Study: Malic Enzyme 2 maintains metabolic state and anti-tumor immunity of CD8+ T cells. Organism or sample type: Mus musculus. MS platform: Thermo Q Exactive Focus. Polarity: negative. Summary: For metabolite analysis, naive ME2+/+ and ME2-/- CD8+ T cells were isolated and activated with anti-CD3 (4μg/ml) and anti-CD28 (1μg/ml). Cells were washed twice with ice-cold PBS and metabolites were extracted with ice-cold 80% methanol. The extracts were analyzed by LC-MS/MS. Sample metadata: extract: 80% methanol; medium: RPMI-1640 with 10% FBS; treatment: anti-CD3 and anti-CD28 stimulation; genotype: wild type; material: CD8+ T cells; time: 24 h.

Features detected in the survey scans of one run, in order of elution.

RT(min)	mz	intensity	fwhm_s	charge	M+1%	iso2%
3.02	852.578	3.3e5	5	-	-	-
3.02	944.640	3.2e5	4	1	70	-
3.02	389.116	2.8e5	4	-	-	-
3.02	850.599	2.8e5	5	-	-	-
3.02	93.509	2.6e5	4	-	-	-
3.02	96.288	2.5e5	5	-	-	-
3.02	862.562	2.4e5	5	-	-	-
3.02	912.578	2.4e5	5	-	-	-
3.02	84.009	2.3e5	5	-	-	-
3.02	329.095	2.3e5	4	-	-	-
3.02	742.542	2.2e5	5	-	-	-
3.02	256.192	2.1e5	14	-	-	-
3.02	131.072	1.9e5	6	-	-	-
3.02	183.103	1.9e5	6	-	-	-
3.02	176.072	1.8e5	7	-	-	-
3.02	287.223	1.8e5	5	-	-	-
3.02	794.571	1.8e5	5	-	-	-
3.02	824.583	1.6e5	4	-	-	-
3.02	714.509	1.5e5	5	-	-	-
3.02	77.007	1.4e5	14	-	-	-
3.02	204.067	1.4e5	4	-	-	-
3.02	940.609	1.3e5	4	-	-	-
3.03	790.562	2.0e6	5	1	49	15
3.03	818.593	1.3e6	6	1	55	14
3.03	842.557	9.5e5	5	1	45	16
3.03	391.286	8.4e5	5	-	-	-
3.03	814.563	6.9e5	5	1	48	-
3.03	348.276	6.1e5	4	-	-	-
3.03	101.061	6.0e5	9	-	-	-
3.03	788.547	5.9e5	5	1	45	-
3.03	852.614	5.8e5	5	1	56	18
3.03	826.562	5.8e5	5	1	51	-
3.03	764.547	4.8e5	5	1	56	-
3.03	267.091	4.4e5	5	-	-	-
3.03	209.046	4.0e5	6	-	-	-
3.03	762.531	3.4e5	5	1	54	-
3.03	351.103	2.2e5	7	-	-	-
3.03	804.578	2.2e5	5	1	58	-
3.03	770.536	1.9e5	4	-	-	-
3.03	716.525	1.8e5	5	-	-	-
3.03	528.274	1.5e5	4	-	-	-
3.05	464.316	1.7e6	5	1	28	-
3.05	448.308	1.2e6	5	1	27	-
3.05	500.279	6.9e5	5	1	31	-
3.05	619.290	5.1e5	5	1	33	-
3.05	524.279	5.0e5	5	1	23	-
3.05	868.573	4.1e5	5	-	-	-
3.05	228.161	3.8e5	5	-	-	-
3.05	211.011	3.7e5	6	-	-	-
3.05	462.300	3.1e5	5	-	-	-
3.05	528.311	2.9e5	5	-	-	-
3.05	492.347	2.1e5	6	-	-	-
3.05	870.587	2.0e5	5	1	52	-
3.05	818.556	2.0e5	5	1	64	-
3.05	526.295	2.0e5	4	-	-	-
3.05	922.581	1.8e5	5	-	-	-
3.05	866.557	1.8e5	5	1	60	-
3.05	780.556	1.7e5	5	1	57	-
3.05	98.025	1.7e5	27	-	-	-
3.05	157.087	1.6e5	27	-	-	-
3.05	279.081	1.6e5	5	-	-	-
3.05	802.562	1.6e5	5	-	-	-
3.05	568.269	1.6e5	4	-	-	-
3.05	721.483	1.6e5	6	-	-	-
3.05	722.535	1.5e5	5	-	-	-
3.05	776.546	1.5e5	4	-	-	-
3.06	76.970	1.8e6	61	-	-	-
3.06	73.030	1.8e6	54	-	-	-
3.06	580.363	1.6e6	4	1	31	-
3.06	74.991	1.3e6	5	-	-	-
3.06	508.342	1.2e6	5	1	29	-
3.06	478.295	1.1e6	5	1	32	-
3.06	584.358	5.2e5	4	-	-	-
3.06	506.326	5.0e5	4	1	23	-
3.06	556.327	4.9e5	5	-	-	-
3.06	759.567	4.5e5	5	1	46	-
3.06	192.067	4.1e5	6	-	-	-
3.06	568.363	3.9e5	4	-	-	-
3.06	87.045	3.5e5	14	-	-	-
3.06	602.348	3.4e5	4	-	-	-
3.06	761.583	3.4e5	5	1	55	-
3.06	75.009	3.4e5	28	-	-	-
3.06	435.253	3.3e5	4	-	-	-
3.06	608.395	3.1e5	4	-	-	-
3.06	438.300	3.0e5	4	-	-	-
3.06	409.237	2.9e5	4	-	-	-
3.06	437.268	2.6e5	5	-	-	-
3.06	540.332	2.6e5	4	-	-	-
3.06	606.379	2.5e5	4	-	-	-
3.06	578.348	2.4e5	4	-	-	-
3.06	604.364	2.3e5	4	-	-	-
3.06	502.294	2.2e5	3	-	-	-
3.06	466.331	2.2e5	4	-	-	-
3.06	630.379	2.1e5	4	-	-	-
3.06	466.295	2.0e5	4	-	-	-
3.06	504.311	1.9e5	4	-	-	-
3.06	816.536	1.6e5	5	-	-	-
3.06	562.314	1.6e5	5	-	-	-
3.06	463.284	1.5e5	4	-	-	-
3.06	733.552	1.5e5	4	-	-	-
3.06	599.321	1.4e5	4	-	-	-
3.06	336.328	1.3e5	5	-	-	-
3.08	97.041	1.6e5	27	-	-	-
3.08	242.104	1.3e5	17	-	-	-
3.09	83.025	7.4e5	36	-	-	-
3.09	297.135	1.7e5	6	-	-	-
3.09	500.470	1.3e5	4	-	-	-
3.11	99.007	6.3e5	25	-	-	-
3.12	106.041	9.2e5	9	-	-	-
3.12	162.960	3.6e5	19	-	-	-
3.12	159.010	3.2e5	21	-	-	-
3.12	115.040	2.8e5	58	-	-	-
3.12	204.914	1.6e5	17	-	-	-
3.14	134.973	4.3e5	25	-	-	-
3.14	228.932	4.1e5	17	-	-	-
3.14	188.940	2.4e5	18	-	-	-
3.14	334.897	1.5e5	8	-	-	-
3.15	176.984	9.5e5	22	-	-	-
3.15	108.996	7.0e5	24	-	-	-
3.15	204.971	2.7e5	19	-	-	-
3.15	198.966	2.1e5	20	-	-	-
3.15	194.940	1.9e5	21	-	-	-
3.17	172.958	1.2e6	25	-	-	-
3.17	196.995	7.2e5	25	-	-	-
3.17	154.948	5.1e5	24	-	-	-
3.17	201.020	4.1e5	25	-	-	-
3.17	422.329	3.1e5	9	1	32	-
3.17	313.910	1.9e5	17	-	-	-
3.17	292.923	1.6e5	17	-	-	-
3.18	173.958	1.7e5	22	-	-	-
3.23	391.286	1.9e5	5	-	-	-
3.23	791.565	1.5e5	6	-	-	-
3.25	448.308	3.0e5	6	-	-	-
3.25	179.038	2.4e5	28	-	-	-
3.28	207.946	2.0e5	17	-	-	-
3.28	376.134	1.4e5	7	-	-	-
3.29	87.009	1.3e6	8	-	-	-
3.29	454.112	6.3e5	9	1	21	9
3.29	264.552	2.4e5	10	2	23	-
3.29	254.961	2.3e5	23	-	-	-
3.29	244.906	1.4e5	17	-	-	-
3.29	552.093	1.3e5	7	-	-	-
3.31	217.003	1.7e6	29	1	9	-
3.31	174.993	3.3e5	25	-	-	-
3.31	181.010	1.7e5	23	-	-	-
3.31	358.895	1.3e5	17	-	-	-
3.32	127.001	3.2e5	27	-	-	-
3.32	156.991	2.3e5	32	-	-	-
3.32	273.917	1.3e5	17	-	-	-
3.34	201.026	6.2e5	29	1	8	15
3.34	130.088	1.6e5	41	-	-	-
3.37	180.926	2.5e5	9	-	-	-
3.37	246.898	1.5e5	21	-	-	-
3.37	225.912	1.4e5	8	-	-	-
3.38	480.310	2.3e5	6	-	-	-
3.38	265.904	1.3e5	21	-	-	-
3.40	176.976	2.0e5	10	-	-	-
3.41	198.893	1.7e5	6	-	-	-
3.43	333.092	1.2e6	6	-	-	-
3.43	289.102	6.8e5	5	-	-	-
3.43	498.290	3.4e5	5	-	-	-
3.43	74.007	1.8e5	5	-	-	-
3.43	391.051	1.7e5	5	-	-	-
3.47	307.113	1.3e6	13	1	17	5
3.47	152.939	1.5e5	11	-	-	-
3.49	448.308	3.8e5	6	1	24	-
3.49	480.311	2.5e5	5	1	32	-
3.49	391.286	1.9e5	5	-	-	-
3.49	167.837	1.4e5	13	-	-	-
3.50	106.041	1.2e6	10	1	5	-
3.50	134.895	1.1e6	15	-	-	-
3.50	121.944	5.6e5	9	-	-	-
3.50	116.973	3.6e5	31	-	-	-
3.50	293.823	2.0e5	8	-	-	-
3.52	295.820	2.3e5	8	-	-	-
3.52	130.992	1.4e5	16	-	-	-
3.52	169.834	1.3e5	13	-	-	-
3.54	136.892	3.1e5	16	-	-	-
3.54	225.927	2.4e5	6	-	-	-
3.55	119.947	1.8e6	15	-	-	-
3.55	121.944	5.8e5	6	-	-	-
3.55	158.061	5.1e5	38	1	14	-
3.55	396.088	2.2e5	5	-	-	-
3.57	192.049	2.0e6	6	1	11	5
3.57	333.092	1.4e6	6	1	19	4
3.57	182.930	1.3e6	10	1	14	41
3.57	268.801	9.6e5	10	-	-	-
3.57	289.102	6.5e5	6	1	18	-
3.57	266.804	5.6e5	10	-	-	-
3.57	96.970	3.6e5	88	-	-	-
3.57	284.775	2.2e5	9	-	-	-
3.57	498.290	1.9e5	5	-	-	-
3.57	328.757	1.9e5	9	-	-	-
3.57	369.069	1.8e5	6	-	-	-
3.57	74.007	1.7e5	6	-	-	-
3.57	276.978	1.6e5	9	-	-	-
3.57	98.967	1.5e5	51	-	-	-
3.57	118.970	1.3e5	31	-	-	-
3.58	114.936	1.0e6	5	-	-	-
3.58	454.112	9.2e5	12	1	21	8
